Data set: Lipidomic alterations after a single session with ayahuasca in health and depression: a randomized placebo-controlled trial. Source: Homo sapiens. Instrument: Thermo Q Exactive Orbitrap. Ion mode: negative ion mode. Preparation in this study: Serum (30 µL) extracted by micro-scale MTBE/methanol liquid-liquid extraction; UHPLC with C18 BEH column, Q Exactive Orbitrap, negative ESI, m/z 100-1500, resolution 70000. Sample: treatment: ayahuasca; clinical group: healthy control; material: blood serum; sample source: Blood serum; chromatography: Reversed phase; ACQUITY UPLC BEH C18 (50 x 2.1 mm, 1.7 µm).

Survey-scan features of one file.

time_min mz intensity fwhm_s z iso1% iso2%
9.27 140.9722 1.4e5 18 - - -
9.27 187.1338 1.4e5 7 - - -
9.27 116.4531 1.2e5 11 - - -
9.27 267.2330 1.2e5 14 - - -
9.28 215.1289 1.9e5 72 - - -
9.28 545.2825 1.7e5 5 - - -
9.28 378.9846 1.7e5 19 - - -
9.28 271.2281 1.5e5 22 - - -
9.28 466.5770 1.3e5 9 - - -
9.28 336.9099 1.2e5 4 - - -
9.29 224.9929 2.1e5 60 - - -
9.29 642.5421 2.0e5 18 - - -
9.29 329.1605 2.0e5 27 - - -
9.29 640.5712 1.7e5 9 - - -
9.29 866.5824 1.7e5 19 - - -
9.29 155.1077 1.6e5 3 - - -
9.29 378.0589 1.6e5 14 - - -
9.29 268.9014 1.2e5 6 - - -
9.29 403.1965 1.2e5 12 - - -
9.29 419.2293 9.5e4 5 - - -
9.30 243.1603 1.4e5 4 - - -
9.30 315.9277 1.1e5 4 - - -
9.32 535.3855 1.6e5 11 - - -
9.32 157.0506 1.5e5 34 - - -
9.33 137.0273 3.8e5 4 - - -
9.33 113.0608 2.2e5 40 - - -
9.33 371.1705 1.6e5 28 - - -
9.33 291.0076 1.2e5 6 - - -
9.34 547.2959 2.7e5 11 - - -
9.34 171.0663 1.7e5 7 - - -
9.34 327.2540 1.5e5 14 - - -
9.34 425.3641 1.2e5 6 - - -
9.34 768.3160 1.1e5 6 - - -
9.34 393.1709 1.0e5 4 - - -
9.35 640.2655 2.2e5 44 - - -
9.35 327.1449 1.7e5 6 - - -
9.35 787.5969 1.6e5 16 - - -
9.35 301.0775 1.5e5 12 - - -
9.35 209.0043 1.2e5 5 - - -
9.35 194.9887 1.1e5 11 - - -
9.36 300.2625 1.8e5 21 - - -
9.36 428.9154 1.7e5 18 - - -
9.36 519.3494 1.5e5 6 - - -
9.36 354.0137 1.5e5 9 - - -
9.36 563.2844 1.3e5 7 - - -
9.36 743.2947 1.2e5 10 - - -
9.36 403.2332 1.1e5 6 - - -
9.36 361.2236 1.1e5 6 - - -
9.38 358.9462 1.3e5 8 - - -
9.38 642.2629 1.1e5 11 - - -
9.39 313.1651 2.6e5 34 - - -
9.39 565.2679 1.5e5 4 - - -
9.39 156.0051 1.2e5 7 - - -
9.39 392.9052 1.0e5 10 - - -
9.40 141.0110 2.8e5 20 - - -
9.40 715.2860 2.0e5 29 - - -
9.40 461.2402 1.6e5 14 - - -
9.40 156.9809 1.6e5 14 - - -
9.40 215.1653 1.5e5 6 - - -
9.40 492.2470 1.4e5 5 - - -
9.40 225.1133 1.3e5 6 - - -
9.40 301.1657 1.2e5 5 - - -
9.41 199.1340 2.1e5 19 - - -
9.41 126.9051 1.9e5 27 - - -
9.41 459.2608 1.6e5 10 - - -
9.41 411.3483 1.4e5 5 - - -
9.41 126.9871 1.3e5 14 - - -
9.41 301.9808 9.2e4 6 - - -
9.42 202.0294 3.1e5 7 - - -
9.42 118.9183 1.8e5 11 - - -
9.42 357.1919 1.8e5 32 - - -
9.42 486.3099 1.6e5 6 - - -
9.42 256.9460 1.6e5 39 - - -
9.42 285.2074 1.5e5 11 - - -
9.42 479.3057 1.3e5 7 - - -
9.42 361.0120 1.2e5 19 - - -
9.42 412.9508 1.2e5 6 - - -
9.42 182.9885 1.2e5 11 - - -
9.42 439.3794 1.1e5 6 - - -
9.42 213.0770 1.0e5 5 - - -
9.43 479.3743 1.7e5 12 - - -
9.43 562.2882 1.6e5 16 - - -
9.43 496.3398 1.5e5 6 - - -
9.43 209.9343 1.2e5 9 - - -
9.43 168.0300 1.1e5 5 - - -
9.43 283.1556 1.0e5 6 - - -
9.45 870.6233 3.9e5 35 - - -
9.45 473.3843 1.9e5 4 - - -
9.45 227.1653 1.8e5 61 - - -
9.45 162.0196 1.6e5 32 - - -
9.45 200.1737 1.6e5 59 - - -
9.45 741.2969 1.6e5 10 - - -
9.45 356.9649 1.3e5 8 - - -
9.45 314.9153 1.1e5 10 - - -
9.45 522.2386 1.1e5 9 - - -
9.46 259.1189 1.6e5 9 - - -
9.46 269.0132 1.5e5 9 - - -
9.47 183.0330 1.4e5 21 - - -
9.47 194.9280 1.3e5 4 - - -
9.47 155.1077 1.2e5 12 - - -
9.48 204.0264 1.5e5 7 - - -
9.48 633.3258 1.4e5 14 - - -
9.48 219.9992 1.3e5 11 - - -
9.48 221.0665 1.2e5 7 - - -
9.48 433.3170 1.0e5 5 - - -
9.48 508.4805 9.4e4 4 - - -
9.50 871.6259 2.0e5 33 - - -
9.50 234.9757 1.6e5 51 - - -
9.50 359.2079 1.2e5 24 - - -
9.50 245.1031 1.0e5 19 - - -
9.51 360.0169 2.1e5 44 - - -
9.51 441.0179 2.0e5 22 - - -
9.51 471.2906 1.9e5 9 - - -
9.51 311.9015 9.3e4 7 - - -
9.52 463.3283 2.1e5 18 - - -
9.52 623.5620 1.8e5 9 - - -
9.52 465.5795 1.6e5 7 - - -
9.52 363.2025 1.4e5 20 - - -
9.52 378.0588 1.3e5 4 - - -
9.52 597.3493 1.0e5 4 - - -
9.53 217.0903 1.4e5 5 - - -
9.53 665.5833 1.3e5 12 - - -
9.53 127.0400 1.3e5 16 - - -
9.53 345.2280 1.1e5 6 - - -
9.54 364.8889 1.6e5 26 - - -
9.54 448.9966 1.5e5 20 - - -
9.54 475.2543 1.2e5 9 - - -
9.54 371.2078 1.2e5 13 - - -
9.54 619.3261 1.1e5 12 - - -
9.54 131.0712 1.0e5 7 - - -
9.56 300.2626 1.8e5 11 - - -
9.56 537.3897 1.7e5 3 - - -
9.56 385.1878 1.0e5 11 - - -
9.56 694.2482 1.0e5 6 - - -
9.57 217.0139 4.1e5 9 - - -
9.57 137.0275 4.0e5 12 - - -
9.57 283.1915 1.6e5 16 - - -
9.57 221.9994 1.3e5 3 - - -
9.57 285.2071 1.3e5 8 - - -
9.57 358.9459 1.2e5 4 - - -
9.57 512.3287 9.1e4 6 - - -
9.58 280.9742 1.7e5 35 - - -
9.58 465.0392 1.5e5 6 - - -
9.58 412.9504 1.4e5 11 - - -
9.58 125.0971 1.2e5 7 - - -
9.58 461.2397 1.1e5 13 - - -
9.58 315.9276 8.8e4 4 - - -
9.59 134.8653 1.7e5 14 - - -
9.59 159.1025 1.2e5 13 - - -
9.59 403.2335 9.8e4 5 - - -
9.61 403.1971 1.8e5 5 - - -
9.61 259.1189 1.7e5 23 - - -
9.61 264.9462 1.5e5 31 - - -
9.61 465.5694 1.2e5 5 - - -
9.61 298.2468 1.2e5 9 - - -
9.61 418.9133 9.5e4 4 - - -
9.63 681.3018 1.4e5 5 - - -
9.63 197.9632 1.4e5 23 - - -
9.63 213.0155 1.3e5 24 - - -
9.63 268.9015 1.3e5 26 - - -
9.63 802.2645 1.1e5 4 - - -
9.64 457.9985 2.0e5 47 - - -
9.64 118.9182 1.9e5 10 - - -
9.64 216.9874 1.8e5 4 - - -
9.64 149.0095 1.1e5 11 - - -
9.64 741.3345 1.0e5 4 - - -
9.65 378.9851 1.4e5 9 - - -
9.65 411.3479 1.2e5 6 - - -
9.65 327.1449 9.8e4 8 - - -
9.66 229.0448 1.6e5 15 - - -
9.66 293.8913 1.2e5 12 - - -
9.66 490.8726 1.2e5 19 - - -
9.66 313.2383 1.2e5 5 - - -
9.66 574.9655 1.1e5 5 - - -
9.66 408.8699 1.1e5 7 - - -
9.66 314.9153 9.1e4 7 - - -
9.68 442.9798 1.7e5 31 - - -
9.68 156.9984 1.7e5 67 - - -
9.68 375.1663 1.4e5 27 - - -
9.68 301.1294 1.3e5 20 - - -
9.68 221.0666 1.3e5 18 - - -
9.68 275.0261 1.2e5 4 - - -
9.68 465.5747 1.2e5 3 - - -
9.68 768.3163 9.8e4 6 - - -
9.68 383.2805 7.8e4 6 - - -
9.68 588.3063 7.7e4 4 - - -
9.69 495.3454 1.8e5 7 - - -
9.69 199.0530 1.1e5 4 - - -
9.70 148.9701 1.6e5 29 - - -
9.70 255.1238 1.3e5 24 - - -
9.70 327.2541 1.3e5 16 - - -
9.70 182.9885 1.2e5 19 - - -
9.70 169.0168 1.2e5 17 - - -
9.70 346.8789 1.1e5 9 - - -
9.70 127.0765 9.5e4 8 - - -
9.70 389.2181 9.5e4 9 - - -
9.70 289.1292 9.2e4 6 - - -
9.71 356.9649 1.6e5 22 - - -
9.71 287.9117 1.3e5 8 - - -
9.71 299.1864 1.2e5 7 - - -
9.71 489.2696 9.3e4 9 - - -
9.72 579.5354 1.9e5 19 - - -
9.72 459.2607 1.3e5 9 - - -
9.72 125.0972 1.2e5 6 - - -
9.72 285.1345 9.9e4 6 - - -
9.73 343.1760 1.5e5 13 - - -
9.73 122.0329 1.1e5 8 - - -
9.75 224.0234 1.5e5 9 - - -
9.75 249.1495 1.4e5 5 - - -
9.75 204.0264 1.3e5 20 - - -
9.75 241.1809 1.3e5 32 - - -
9.75 309.0318 9.8e4 5 - - -
9.75 303.1449 8.8e4 6 - - -
9.75 282.2523 7.7e4 8 - - -
9.76 345.1922 1.1e5 10 - - -
9.76 375.2386 9.0e4 12 - - -
9.77 141.0111 2.5e5 14 - - -
9.77 194.9281 1.3e5 22 - - -
9.77 407.2652 1.2e5 5 - - -
9.77 415.1977 9.5e4 3 - - -
9.77 156.9809 8.8e4 10 - - -
9.78 358.9462 1.3e5 6 - - -
9.78 371.2079 9.1e4 6 - - -
9.79 285.2072 1.7e5 6 - - -
9.79 593.3171 1.5e5 12 - - -
9.79 503.2860 1.1e5 4 - - -
9.79 413.2199 1.1e5 7 - - -
9.81 346.8786 1.0e5 7 - - -
9.82 666.3173 1.4e5 9 - - -
9.82 445.2436 1.3e5 27 - - -
9.82 252.9787 1.3e5 35 - - -
9.82 270.2523 1.1e5 8 - - -
9.82 305.1606 1.0e5 7 - - -
9.83 641.2619 3.5e5 26 - - -
9.83 228.0453 2.2e5 20 - - -
9.83 248.0800 2.2e5 7 - - -
9.83 449.0981 1.8e5 37 - - -
9.83 433.3165 1.7e5 4 - - -
9.83 854.5923 1.6e5 7 - - -
9.83 475.2546 1.4e5 9 - - -
9.83 803.2614 1.3e5 4 - - -
9.83 393.1709 1.3e5 7 - - -
9.83 465.3519 1.2e5 6 - - -
9.83 768.3164 1.2e5 7 - - -
9.83 345.2282 1.2e5 9 - - -
9.83 278.0007 1.2e5 14 - - -
9.83 767.2863 8.6e4 5 - - -
9.84 217.0135 3.6e5 6 - - -
9.84 217.1081 1.8e5 29 - - -
9.86 178.0954 1.5e5 3 - - -
9.86 715.2863 1.5e5 14 - - -
9.86 311.9017 1.1e5 11 - - -
9.86 401.1814 1.1e5 5 - - -
9.86 387.1663 1.0e5 7 - - -
9.86 227.0926 8.9e4 12 - - -
9.87 234.1580 1.2e5 10 - - -
9.87 516.9357 1.0e5 6 - - -
9.88 271.2282 1.8e5 34 - - -
9.88 341.1962 1.2e5 11 - - -
9.88 448.9970 1.1e5 6 - - -
9.88 187.1342 1.1e5 6 - - -
9.89 141.0226 2.2e5 9 - - -
9.89 428.9151 1.8e5 14 - - -
9.89 259.1552 1.4e5 11 - - -
9.89 343.1762 1.4e5 8 - - -
9.89 155.1078 1.2e5 7 - - -
9.89 219.9991 1.1e5 7 - - -
9.90 733.5500 1.7e5 5 - - -
9.90 216.9199 1.6e5 9 - - -
9.90 661.5262 1.6e5 12 - - -
9.90 245.1030 1.2e5 4 - - -
9.92 563.2839 1.5e5 11 - - -
9.92 693.2467 1.2e5 5 - - -
9.92 465.2635 1.1e5 6 - - -
9.92 661.3470 1.0e5 5 - - -
9.93 313.9310 3.4e5 40 - - -
9.93 681.3013 1.8e5 8 - - -
9.93 148.9701 1.6e5 16 - - -
9.93 225.1133 1.6e5 14 - - -
9.93 298.2469 1.4e5 16 - - -
9.93 512.3284 1.3e5 19 - - -
9.93 140.9733 1.3e5 12 - - -
9.94 378.0587 1.5e5 20 - - -
9.94 777.6187 1.4e5 9 - - -
9.94 742.2974 1.2e5 7 - - -
9.94 765.3410 1.2e5 10 - - -
9.95 637.3060 1.8e5 30 - - -
9.95 168.0302 1.4e5 28 - - -
9.95 588.3062 1.3e5 9 - - -
9.95 229.1079 1.3e5 29 - - -
9.95 173.0454 1.2e5 11 - - -
9.95 509.3161 1.2e5 6 - - -
9.95 227.1290 1.1e5 4 - - -
9.96 241.1808 1.7e5 7 - - -
9.96 270.2520 1.2e5 7 - - -
9.96 429.2128 1.2e5 9 - - -
9.96 330.9471 1.1e5 7 - - -
9.97 672.5801 1.8e5 11 - - -
9.97 267.2330 1.5e5 24 - - -
9.97 127.0400 1.4e5 17 - - -
9.97 378.9850 1.3e5 18 - - -
9.97 375.2026 1.3e5 29 - - -
9.97 354.0136 1.2e5 12 - - -
9.97 276.9313 1.2e5 5 - - -
9.97 688.3111 1.0e5 8 - - -
9.97 127.0765 1.0e5 6 - - -
9.97 285.1711 9.1e4 6 - - -
9.99 353.3425 2.7e5 37 - - -
9.99 101.0608 1.7e5 67 - - -
9.99 490.2503 1.4e5 6 - - -
9.99 162.0197 1.4e5 16 - - -
10.00 141.0111 2.6e5 8 - - -
10.00 331.1764 1.8e5 48 - - -
10.00 268.9015 1.4e5 4 - - -
10.00 252.9787 1.3e5 9 - - -
10.00 428.9153 1.2e5 6 - - -
10.00 677.2887 1.1e5 4 - - -
10.01 407.1868 1.4e5 7 - - -
10.02 653.5837 2.3e5 14 - - -
10.02 329.1607 2.2e5 21 - - -
10.02 301.0108 1.2e5 30 - - -
10.04 216.9882 1.7e5 6 - - -
10.04 173.0819 1.4e5 28 - - -
10.04 378.0587 1.2e5 8 - - -
10.05 550.5287 2.2e5 31 - - -
10.05 317.1969 1.3e5 10 - - -
10.05 407.2653 1.3e5 21 - - -
10.05 371.2078 1.2e5 11 - - -
10.06 331.1399 2.2e5 31 - - -
10.06 689.5575 2.1e5 17 - - -
10.06 336.9520 1.3e5 11 - - -
10.06 461.2396 1.3e5 16 - - -
10.06 403.2700 1.2e5 7 - - -
10.07 621.5823 2.6e5 23 - - -
10.07 285.2709 1.9e5 25 - - -
10.07 475.2551 1.6e5 6 - - -
10.07 677.6084 1.4e5 4 - - -
10.07 419.2286 1.2e5 10 - - -
10.08 209.9690 2.2e5 39 - - -
10.08 239.1288 2.0e5 53 - - -
10.08 211.1339 1.7e5 74 - - -
10.10 409.4050 3.3e5 36 - - -
10.10 217.0140 3.1e5 7 - - -
10.10 586.3316 3.0e5 4 - - -
10.10 294.8884 1.8e5 15 - - -
10.10 275.0263 1.3e5 9 - - -
10.10 201.0305 1.2e5 6 - - -
10.10 127.9965 1.2e5 5 - - -
10.11 512.3286 1.7e5 8 - - -
10.11 361.1870 1.5e5 16 - - -
10.11 369.3010 1.5e5 52 - - -
10.11 459.2596 1.1e5 5 - - -
10.12 537.3040 3.1e5 4 - - -
10.12 327.2541 1.5e5 16 - - -
10.12 359.2078 1.3e5 22 - - -
10.13 172.1424 2.1e5 9 - - -
10.13 283.1917 1.7e5 25 - - -
10.13 396.8765 1.3e5 6 - - -
10.13 171.0663 1.1e5 4 - - -
10.13 359.0839 1.1e5 9 - - -
10.14 141.0106 2.3e5 4 - - -
10.14 300.2626 1.6e5 30 - - -
10.14 619.5671 1.4e5 18 - - -
10.15 562.2892 2.2e5 33 - - -
10.15 465.4309 2.0e5 5 - - -
10.15 169.0169 1.5e5 17 - - -
10.15 410.4085 1.5e5 4 - - -
10.17 257.0520 1.7e5 10 - - -
10.17 371.1710 1.6e5 11 - - -
10.18 510.3553 3.4e5 27 - - -
10.18 561.3261 3.4e5 14 - - -
10.18 437.0256 2.4e5 29 - - -
10.18 157.0506 1.9e5 17 - - -
10.18 201.0768 1.8e5 40 - - -
10.18 241.1808 1.5e5 4 - - -
10.18 341.1961 1.5e5 11 - - -
10.18 567.3557 1.3e5 5 - - -
10.19 229.1081 2.1e5 9 - - -
10.19 234.1581 1.6e5 10 - - -
10.19 229.1444 1.5e5 6 - - -
10.19 209.9341 1.3e5 5 - - -
10.20 357.1921 1.9e5 16 - - -
10.20 393.2676 1.9e5 11 - - -
10.20 268.9015 1.8e5 10 - - -
10.20 140.9720 1.6e5 49 - - -
10.20 245.1032 1.5e5 8 - - -
10.22 389.1818 1.5e5 47 - - -
10.22 270.2522 1.4e5 9 - - -
10.23 471.2819 2.3e5 19 - - -
10.23 353.3427 2.2e5 10 - - -
10.24 202.9969 2.2e5 19 - - -
10.25 501.4168 2.1e5 4 - - -
10.25 257.1031 2.1e5 34 - - -
10.25 146.0247 2.0e5 9 - - -
10.25 343.1761 1.9e5 13 - - -
10.25 461.2400 1.9e5 7 - - -
10.25 234.9756 1.9e5 21 - - -
10.25 180.0666 1.7e5 70 - - -
10.25 146.9629 1.4e5 6 - - -
10.26 355.0107 3.5e5 82 - - -
